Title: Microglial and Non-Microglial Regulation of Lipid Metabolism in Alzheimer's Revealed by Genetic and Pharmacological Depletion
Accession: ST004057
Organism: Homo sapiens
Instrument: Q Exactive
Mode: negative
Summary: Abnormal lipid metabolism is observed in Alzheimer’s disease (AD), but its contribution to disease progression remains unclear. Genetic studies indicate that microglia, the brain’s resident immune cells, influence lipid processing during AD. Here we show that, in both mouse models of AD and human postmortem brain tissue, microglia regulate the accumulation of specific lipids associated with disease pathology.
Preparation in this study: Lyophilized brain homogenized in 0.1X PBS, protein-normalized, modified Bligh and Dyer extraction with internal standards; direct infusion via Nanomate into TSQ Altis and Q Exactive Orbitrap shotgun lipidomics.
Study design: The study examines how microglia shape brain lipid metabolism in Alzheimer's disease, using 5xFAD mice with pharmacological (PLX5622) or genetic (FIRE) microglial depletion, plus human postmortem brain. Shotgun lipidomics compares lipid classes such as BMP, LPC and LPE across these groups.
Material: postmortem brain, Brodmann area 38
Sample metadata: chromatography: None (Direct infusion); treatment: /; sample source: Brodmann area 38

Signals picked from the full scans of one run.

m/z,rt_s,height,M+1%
760.941,219,1.2e5,-
582.278,219,1.0e5,-
743.481,219,1.2e5,-
678.619,219,6.1e4,-
870.550,220,1.4e5,-
759.973,220,1.4e5,-
736.434,220,1.3e5,-
764.516,220,1.3e5,-
834.263,220,1.2e5,50
783.530,220,1.1e5,-
794.499,220,1.0e5,-
582.373,220,9.3e4,-
699.490,220,9.2e4,-
723.490,220,9.0e4,-
876.929,220,9.0e4,-
792.523,220,9.0e4,-
970.931,220,8.7e4,-
942.800,220,8.7e4,-
590.946,220,7.9e4,-
835.171,220,7.8e4,-
897.540,220,7.1e4,-
629.365,220,6.9e4,-
892.923,220,5.9e4,-
847.545,220,1.4e5,-
974.823,220,1.3e5,-
769.527,220,1.1e5,-
772.479,220,1.1e5,-
810.938,220,9.8e4,-
709.457,220,9.6e4,-
936.930,220,9.2e4,-
745.514,220,6.5e4,-
710.945,220,3.5e4,-
617.867,221,1.1e5,-
659.544,221,9.9e4,-
774.496,221,9.0e4,-
580.860,221,8.2e4,-
748.494,221,7.1e4,-
779.537,221,6.1e4,-
777.556,221,1.1e5,-
701.989,221,1.1e5,-
